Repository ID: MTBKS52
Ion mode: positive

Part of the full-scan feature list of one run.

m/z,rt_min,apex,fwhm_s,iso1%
626.148,4.65,6.1e0,4,-
137.062,4.66,3.3e1,3,-
111.984,4.66,1.9e1,9,-
609.187,4.67,2.7e1,5,-
100.013,4.68,5.1e0,3,-
112.513,4.68,3.0e0,4,-
229.976,4.68,1.3e1,3,-
117.956,4.68,6.9e0,4,-
540.241,4.69,2.4e1,3,-
533.199,4.71,1.1e1,4,-
557.155,4.72,1.6e1,6,-
481.083,4.73,1.6e1,4,-
171.991,4.73,1.3e1,9,-
111.520,4.74,5.1e0,6,-
112.016,4.75,1.9e1,12,-
801.229,4.76,3.9e1,3,-
100.508,4.77,1.2e1,13,-
158.005,4.79,1.9e1,16,-
110.020,4.79,1.6e1,10,-
202.955,4.79,5.1e0,4,-
207.069,4.82,3.6e1,3,-
624.278,4.82,1.8e1,4,-
856.138,4.83,1.2e1,3,-
857.128,4.84,1.7e1,3,41
829.155,4.85,1.5e1,3,-
143.956,4.85,1.2e1,3,-
597.175,4.85,6.4e0,5,-
1535.325,4.85,4.0e1,3,-
678.102,4.85,2.3e1,4,-
764.197,4.85,2.0e1,5,-
768.664,4.86,1.6e1,3,-
1596.351,4.87,2.5e1,4,-
769.206,4.87,2.3e1,3,-
1194.728,4.87,1.2e1,3,-
1598.348,4.87,1.1e1,4,-
449.106,4.87,8.1e0,3,-
870.155,4.88,1.3e1,3,-
825.639,4.88,1.1e1,4,-
525.143,4.90,1.3e1,3,-
463.131,4.91,3.1e1,3,-
